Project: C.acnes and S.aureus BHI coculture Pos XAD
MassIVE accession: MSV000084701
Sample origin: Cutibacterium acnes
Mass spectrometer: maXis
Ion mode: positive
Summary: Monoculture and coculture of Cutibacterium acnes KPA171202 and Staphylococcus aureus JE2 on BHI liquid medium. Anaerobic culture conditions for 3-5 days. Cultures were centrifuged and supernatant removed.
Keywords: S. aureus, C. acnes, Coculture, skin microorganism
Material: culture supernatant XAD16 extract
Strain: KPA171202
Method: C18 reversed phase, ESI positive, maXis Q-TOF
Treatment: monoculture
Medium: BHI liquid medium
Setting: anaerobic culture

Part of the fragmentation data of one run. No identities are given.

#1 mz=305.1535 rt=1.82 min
245.1429 0.09
244.1384 0.78
228.1161 0.12
227.1130 1.00
226.1311 0.04
209.1029 0.14
203.1032 0.09
201.1232 0.04
185.0917 0.10
173.1277 0.19
138.0663 0.08
137.0774 0.03
136.0761 0.24
129.1003 0.04

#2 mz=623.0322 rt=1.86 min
623.0320 0.96
558.0164 0.29
541.0098 0.11
540.0050 1.00
477.9890 0.34
475.9925 0.21
457.9834 0.05
455.9865 0.18
415.9724 0.13
413.9742 0.11
393.9688 0.20
351.9576 0.07
331.9524 0.09
289.9431 0.06

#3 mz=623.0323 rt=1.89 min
623.0319 1.00
558.0163 0.33
541.0092 0.12
540.0046 0.92
477.9889 0.37
475.9919 0.22
455.9846 0.22
415.9717 0.13
413.9762 0.15
393.9710 0.17
353.9553 0.06
351.9577 0.07
331.9514 0.09
289.9412 0.06

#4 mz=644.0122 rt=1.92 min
642.3018 0.10
641.3127 0.11
544.2304 0.18
488.2194 0.23
487.2162 1.00
486.2094 0.09
470.1932 0.18
457.2160 0.12
456.2204 0.25
390.1604 0.22
373.1718 0.10
254.1518 0.15
244.1267 0.16
175.1190 0.16

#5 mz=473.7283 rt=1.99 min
414.1938 0.26
396.1846 0.13
388.6721 0.14
299.1730 0.38
244.0902 0.14
226.1162 0.19
187.1074 0.23
186.1249 0.22
177.0848 0.34
171.1097 0.19
171.0766 0.20
143.1172 1.00
143.0815 0.15
129.1019 0.55

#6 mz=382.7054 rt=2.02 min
311.1839 0.25
295.1681 0.17
283.1867 0.28
254.1621 0.45
228.1353 0.18
212.1012 0.22
187.1072 1.00
185.1058 0.36
175.1152 0.13
157.1297 0.15
129.1031 0.20
127.0875 0.17
115.0850 0.14
110.0702 0.27

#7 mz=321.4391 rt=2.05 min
303.1456 0.24
261.1227 1.00
233.1287 0.29
231.1230 0.83
227.0988 0.27
193.0004 0.19
176.1197 0.29
175.1206 0.41
155.0908 0.22
143.1162 0.45
143.0838 0.25
136.0750 0.26
129.1012 0.47
110.0725 0.67

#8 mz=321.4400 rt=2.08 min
303.1384 0.19
261.1232 0.41
233.1266 0.17
231.1234 0.86
192.9993 0.27
188.1064 0.16
176.1226 0.35
175.1190 0.63
171.0804 0.43
158.0930 0.25
143.1177 0.46
130.0455 0.17
129.1034 0.21
110.0711 1.00

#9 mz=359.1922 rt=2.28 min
213.0841 0.05
212.1039 0.04
211.1070 0.09
209.1338 0.05
201.1227 0.04
190.0866 0.14
189.0868 1.00
169.0574 0.04
155.0847 0.05
143.1160 0.15
141.1020 0.08
129.1017 0.08
127.0864 0.06
110.0707 0.06

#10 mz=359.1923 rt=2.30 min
261.1385 0.03
190.0878 0.10
189.0866 1.00
184.1482 0.03
183.1469 0.14
175.1225 0.05
157.1035 0.03
143.1178 0.13
141.1040 0.06
136.0754 0.05
130.0518 0.02
129.1015 0.08
123.0556 0.05
110.0697 0.04

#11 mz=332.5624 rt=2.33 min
312.1947 0.06
233.1487 0.07
232.0848 0.07
208.1037 0.07
193.0983 0.08
184.1516 0.17
183.1484 0.33
143.1206 0.09
143.0844 0.07
137.0633 0.13
136.0619 1.00
129.1014 0.09
123.0544 0.78
110.0719 0.15

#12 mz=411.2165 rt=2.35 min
368.2039 0.21
357.1760 0.07
340.2094 0.08
311.1837 0.12
294.1527 0.07
268.1307 0.07
245.1316 0.07
244.1279 0.13
233.1275 0.08
228.1331 0.12
219.1320 0.06
187.1075 1.00
155.0808 0.14
127.0847 0.07

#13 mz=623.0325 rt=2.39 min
623.0319 0.98
558.0157 0.31
541.0128 0.12
540.0062 1.00
477.9879 0.42
475.9926 0.21
457.9827 0.08
455.9864 0.19
415.9698 0.15
413.9757 0.14
393.9710 0.23
351.9577 0.09
331.9552 0.13
289.9407 0.07

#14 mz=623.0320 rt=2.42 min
623.0330 0.96
558.0153 0.34
541.0099 0.13
540.0050 1.00
477.9883 0.42
475.9912 0.21
457.9810 0.06
455.9854 0.21
415.9744 0.13
413.9754 0.13
393.9702 0.20
351.9587 0.07
331.9515 0.16
289.9430 0.08

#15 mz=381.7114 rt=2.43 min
367.2084 0.07
240.1333 0.16
239.1493 0.17
239.1133 0.09
215.1387 0.32
202.0839 0.07
181.0963 0.20
173.1291 0.06
171.0795 0.05
147.0431 0.10
137.0793 0.09
136.0761 1.00
129.1020 0.30
119.0501 0.08

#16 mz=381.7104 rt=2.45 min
343.2400 0.05
240.1336 0.19
240.0969 0.05
239.1494 0.19
239.1132 0.08
216.1398 0.05
215.1389 0.39
181.0964 0.20
147.0421 0.11
137.0805 0.05
136.0755 1.00
129.1018 0.23
129.0642 0.05
119.0489 0.07

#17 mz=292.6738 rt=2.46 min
268.1301 0.33
244.1659 1.00
187.1091 0.23
171.0774 0.44
155.0821 0.48
147.1109 0.37
144.1207 0.20
143.1162 0.57
143.0835 0.32
130.0848 0.26
129.0998 0.37
127.0848 0.50
120.0803 0.22
110.0712 0.19

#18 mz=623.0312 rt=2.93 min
623.0314 0.90
558.0176 0.34
541.0084 0.10
540.0064 1.00
477.9878 0.34
475.9910 0.24
457.9854 0.06
455.9881 0.21
415.9715 0.16
413.9769 0.15
393.9688 0.25
351.9610 0.08
331.9529 0.10
289.9432 0.08

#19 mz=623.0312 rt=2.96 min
623.0341 0.93
558.0151 0.38
541.0093 0.11
540.0068 1.00
477.9883 0.42
475.9928 0.25
457.9844 0.08
455.9865 0.20
415.9722 0.15
413.9739 0.14
393.9697 0.28
351.9598 0.10
331.9529 0.15
289.9426 0.07

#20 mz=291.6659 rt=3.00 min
275.1029 0.29
254.1510 0.14
247.1055 0.54
245.0927 0.12
241.1367 0.13
240.1340 0.62
215.1379 0.76
202.0869 0.15
181.0972 0.45
136.0743 0.67
129.1016 1.00
129.0660 0.24
110.0711 0.16
107.0484 0.20

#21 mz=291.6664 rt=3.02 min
275.1028 0.13
254.1495 0.11
247.1057 0.26
240.1338 1.00
240.0980 0.14
239.1463 0.09
216.1425 0.11
215.1387 0.69
181.0957 0.31
136.0776 0.35
129.1018 0.61
129.0642 0.10
118.0850 0.09
107.0461 0.11

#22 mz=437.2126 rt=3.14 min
437.2138 0.32
391.2103 0.12
368.2026 0.10
211.1112 0.12
203.1013 0.19
187.1064 0.27
159.0786 0.15
157.0812 0.13
156.0774 1.00
155.0844 0.09
127.0881 0.14
120.0844 0.09
112.0849 0.14
110.0714 0.79

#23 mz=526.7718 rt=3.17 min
484.2006 0.11
379.2024 0.10
361.1991 0.13
342.2115 0.10
341.2166 0.27
251.1524 0.14
244.1612 0.09
244.1289 0.18
240.1330 0.09
226.1157 0.10
223.1537 0.23
203.1014 1.00
166.0510 0.11
110.0713 0.27

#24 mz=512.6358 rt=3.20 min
426.2287 0.28
313.1520 0.33
302.1338 0.53
270.1895 0.53
260.1197 0.33
244.1631 0.31
244.1284 1.00
231.1235 0.30
203.1033 0.36
155.0799 0.84
147.0768 0.40
129.1021 0.35
127.0863 0.28
110.0713 0.30

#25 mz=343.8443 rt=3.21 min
341.1828 0.17
299.2190 0.11
266.1619 0.28
245.1658 0.18
244.1661 0.59
231.1212 0.13
217.1326 0.19
209.1292 0.12
181.0975 0.12
147.1140 0.37
130.0875 0.12
129.1034 0.16
120.0791 0.17
110.0712 1.00

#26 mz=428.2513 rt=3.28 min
428.2496 0.31
266.1628 0.44
249.1384 0.16
244.1308 0.34
231.1242 1.00
227.1033 0.24
204.1370 0.22
189.0856 0.21
183.1494 0.22
155.0810 0.44
147.0786 0.25
130.0513 0.16
129.1019 0.43
110.0725 0.56

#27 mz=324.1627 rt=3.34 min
273.1379 0.12
272.1347 1.00
271.1515 0.05
255.1080 0.05
229.1547 0.08
213.0869 0.06
210.0881 0.06
200.1496 0.08
183.1494 0.07
183.1230 0.03
178.0894 0.04
169.0861 0.03
157.1087 0.03
112.0858 0.04

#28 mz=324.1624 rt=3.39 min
292.1628 0.04
273.1361 0.12
272.1343 1.00
271.1501 0.06
269.1607 0.05
255.1090 0.06
229.1536 0.09
213.0862 0.10
210.0883 0.08
200.1503 0.11
183.1477 0.08
183.1234 0.04
178.0893 0.06
112.0864 0.04

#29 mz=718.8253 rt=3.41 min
718.8267 0.71
716.8670 0.20
715.8650 0.21
681.3203 0.38
655.7949 0.44
655.2904 0.76
654.7921 1.00
628.2607 0.23
511.2577 0.37
414.1980 0.34
300.1184 0.64
244.1299 0.69
171.0762 0.24
155.0810 0.20

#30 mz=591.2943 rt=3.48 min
591.2978 0.32
425.2198 0.08
424.7171 0.12
379.2094 0.08
361.1979 0.18
333.1483 0.18
332.1455 1.00
314.1352 0.08
251.1500 0.28
235.0923 0.27
223.1555 0.47
185.0917 0.22
157.0975 0.10
110.0715 0.20
